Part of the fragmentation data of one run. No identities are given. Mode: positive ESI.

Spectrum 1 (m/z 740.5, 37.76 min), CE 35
strong (>30%): 597.5 598.5
medium (5-30%): 599.5

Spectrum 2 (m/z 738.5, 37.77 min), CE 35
strong (>30%): 597.5
medium (5-30%): 598.5

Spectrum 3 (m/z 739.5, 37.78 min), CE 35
strong (>30%): 597.5 598.5
medium (5-30%): 599.5

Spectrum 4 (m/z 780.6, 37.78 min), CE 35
strong (>30%): 502.4 500.4 761.0 501.4 519.7 518.5 667.6 553.3 601.7 722.4 575.6 686.7 743.8 746.6 636.0 712.5 598.6
medium (5-30%): 616.3 520.8 336.5 664.6 378.3 652.3 763.7 619.5 651.3 669.7 638.5

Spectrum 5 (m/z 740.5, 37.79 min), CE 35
strong (>30%): 597.5 598.5
medium (5-30%): 599.5

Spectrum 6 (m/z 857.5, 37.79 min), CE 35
strong (>30%): 597.5
medium (5-30%): 598.6 595.5
weak (<5%): 317.4

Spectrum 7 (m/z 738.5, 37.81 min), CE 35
strong (>30%): 597.5 598.5

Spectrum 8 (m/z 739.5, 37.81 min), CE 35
strong (>30%): 597.5 598.5
weak (<5%): 599.5

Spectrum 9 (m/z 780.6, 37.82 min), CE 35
strong (>30%): 520.6 669.6 502.3 454.5 637.5 760.4 735.4 499.1 392.1 718.0 543.2 749.3 503.2
medium (5-30%): 762.5 297.4 680.4 597.7 727.7 598.5 531.7 603.5 390.3 577.5 373.2 349.3 410.4 537.4 734.4

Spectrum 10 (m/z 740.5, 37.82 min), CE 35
strong (>30%): 597.5 598.5
medium (5-30%): 599.5

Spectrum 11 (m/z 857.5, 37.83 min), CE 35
strong (>30%): 597.5
medium (5-30%): 596.8 317.4 598.5 595.5
weak (<5%): 839.6 337.4

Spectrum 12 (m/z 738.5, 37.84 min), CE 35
strong (>30%): 597.5
medium (5-30%): 598.6

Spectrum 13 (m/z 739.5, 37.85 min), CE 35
strong (>30%): 597.5 598.5
medium (5-30%): 599.5

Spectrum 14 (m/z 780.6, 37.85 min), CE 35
strong (>30%): 502.4 520.5 597.8
medium (5-30%): 559.0 532.4 762.7 622.0 518.6 650.8 729.0 503.4 500.5 353.2 453.5 760.5 747.5 694.9 617.6 758.9 579.5 379.2 674.5 661.8 709.5 701.7 639.4 683.2 684.1

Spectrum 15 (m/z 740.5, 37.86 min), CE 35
strong (>30%): 597.5 598.5
medium (5-30%): 599.5

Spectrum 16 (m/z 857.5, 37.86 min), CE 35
strong (>30%): 597.4
medium (5-30%): 595.6
weak (<5%): 598.5 317.4

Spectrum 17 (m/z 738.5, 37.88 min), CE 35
strong (>30%): 597.5
medium (5-30%): 598.5

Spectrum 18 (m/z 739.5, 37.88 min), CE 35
strong (>30%): 597.5 598.5
weak (<5%): 599.5

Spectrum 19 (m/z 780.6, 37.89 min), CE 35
strong (>30%): 518.5 760.3 500.4 597.5 668.5 235.3 589.5 527.6 719.6 761.5 492.9 725.4
medium (5-30%): 308.0 669.6 498.4 617.7 519.6 502.1 701.6 513.5 502.8 494.0 501.5 644.2 664.6 637.2 743.4 417.5

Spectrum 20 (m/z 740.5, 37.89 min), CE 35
strong (>30%): 597.5 598.5
medium (5-30%): 599.5

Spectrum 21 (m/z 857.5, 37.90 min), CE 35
strong (>30%): 597.5
medium (5-30%): 596.5 595.5 317.4 598.5

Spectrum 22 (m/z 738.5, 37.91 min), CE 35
strong (>30%): 597.5 598.5

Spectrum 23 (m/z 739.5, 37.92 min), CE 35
strong (>30%): 597.5 598.5
medium (5-30%): 599.5

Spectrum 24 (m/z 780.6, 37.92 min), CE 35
strong (>30%): 521.3 502.5 501.4 518.6 588.5 667.3 542.4 680.6 520.3 597.6 503.4 760.5 762.8 727.5 669.5 498.4 636.3 500.4 761.6 279.1
medium (5-30%): 291.3 668.5 738.1 376.0 519.5 606.0 536.5 743.1

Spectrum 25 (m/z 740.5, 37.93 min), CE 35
strong (>30%): 597.5 598.5
medium (5-30%): 599.5

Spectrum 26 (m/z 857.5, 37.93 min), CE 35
strong (>30%): 597.5
medium (5-30%): 596.8 598.6 595.5
weak (<5%): 317.3 318.3

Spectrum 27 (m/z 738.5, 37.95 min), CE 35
strong (>30%): 597.5 598.5

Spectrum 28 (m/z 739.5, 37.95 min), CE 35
strong (>30%): 597.5 598.5
medium (5-30%): 599.5

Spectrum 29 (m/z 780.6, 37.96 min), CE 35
strong (>30%): 500.5 502.5 501.7 518.5
medium (5-30%): 703.3 763.4 521.1 649.5 761.7 378.2 675.4 727.4 644.5 683.1 666.4 592.4 306.5 497.7 708.1 667.4 234.7 642.2 313.8 525.7 697.4 730.5 302.4 617.2

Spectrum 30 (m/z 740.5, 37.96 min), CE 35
strong (>30%): 597.5 598.5
medium (5-30%): 599.5

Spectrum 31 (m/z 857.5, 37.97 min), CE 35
strong (>30%): 597.5
medium (5-30%): 596.7 598.7 595.6
weak (<5%): 317.3 337.4

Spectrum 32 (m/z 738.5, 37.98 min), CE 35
strong (>30%): 597.5
medium (5-30%): 598.5

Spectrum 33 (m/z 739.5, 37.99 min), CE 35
strong (>30%): 597.5 598.5
medium (5-30%): 599.6

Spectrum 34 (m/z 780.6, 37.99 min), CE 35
strong (>30%): 597.9 500.4 520.3 502.4 501.3 607.8 599.7
medium (5-30%): 589.5 762.0 689.2 605.5 330.8 454.4 682.8 762.7 639.3 761.2 743.9 700.9 314.0 378.1 683.6 668.8 669.4 265.4 668.2 606.3 598.7

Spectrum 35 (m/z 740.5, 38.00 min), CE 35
strong (>30%): 597.5 598.5
medium (5-30%): 599.5

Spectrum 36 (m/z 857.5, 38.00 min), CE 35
strong (>30%): 597.4
medium (5-30%): 595.5 317.4 598.5
weak (<5%): 337.4

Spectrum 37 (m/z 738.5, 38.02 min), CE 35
strong (>30%): 597.5 598.5

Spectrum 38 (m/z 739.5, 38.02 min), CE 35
strong (>30%): 597.5 598.5
weak (<5%): 599.5

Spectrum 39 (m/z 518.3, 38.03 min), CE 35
strong (>30%): 500.4 184.2
medium (5-30%): 501.4

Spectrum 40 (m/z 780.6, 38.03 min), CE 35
strong (>30%): 502.5 761.7 500.3
medium (5-30%): 331.4 589.7 762.5 300.4 443.1 245.5 632.5 563.6 243.3 541.4 453.3 520.5 695.4 745.5 689.4 669.4 290.2 641.5 309.9 583.8 531.5 598.4 668.1 335.5 597.2

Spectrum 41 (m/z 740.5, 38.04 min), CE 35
strong (>30%): 597.5 598.5
medium (5-30%): 599.5

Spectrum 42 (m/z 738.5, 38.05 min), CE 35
strong (>30%): 597.5 598.5

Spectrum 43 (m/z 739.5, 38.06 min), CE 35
strong (>30%): 597.5 598.5
medium (5-30%): 599.6

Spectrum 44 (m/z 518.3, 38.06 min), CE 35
strong (>30%): 500.4 184.1
medium (5-30%): 501.4
weak (<5%): 185.2

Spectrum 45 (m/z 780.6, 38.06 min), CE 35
strong (>30%): 502.3 744.3 535.2 720.8 520.5
medium (5-30%): 500.6 646.6 763.6 597.7 621.3 645.1 519.4 675.6 443.3 682.6 667.3 348.4 760.3 498.4 521.3 524.1 719.6 589.4 435.3 454.4 317.3 495.4 503.4

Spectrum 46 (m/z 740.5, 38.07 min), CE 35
strong (>30%): 597.5 598.5
medium (5-30%): 599.5

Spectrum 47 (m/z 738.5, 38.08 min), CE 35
strong (>30%): 597.5 598.5

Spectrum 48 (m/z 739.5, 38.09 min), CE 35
strong (>30%): 597.6 598.5
medium (5-30%): 599.5

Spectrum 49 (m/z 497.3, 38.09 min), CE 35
strong (>30%): 335.3 443.4
medium (5-30%): 479.3 261.3 461.3 351.4 369.3 336.4 243.3 173.1 327.3 387.3 317.3 201.2 377.4 480.5 259.3 333.4 183.2 405.3 444.5 199.3 303.4 171.2 241.3 425.5 345.5 315.4

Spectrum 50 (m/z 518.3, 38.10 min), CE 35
strong (>30%): 500.4 184.1
medium (5-30%): 501.5

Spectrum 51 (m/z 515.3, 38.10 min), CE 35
strong (>30%): 497.3 353.3
medium (5-30%): 419.4 479.2 405.4 461.4 243.2 261.2 335.3 395.3 443.4 437.4
weak (<5%): 262.5 387.5 279.5 498.3 425.2 423.4

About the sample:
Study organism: Glycine max
Acquired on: LTQ-FT (Thermo Fisher Scientific)
Sample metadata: cultivar: Tanbakuro; tissue: green seed; organism: Glycine max
Title: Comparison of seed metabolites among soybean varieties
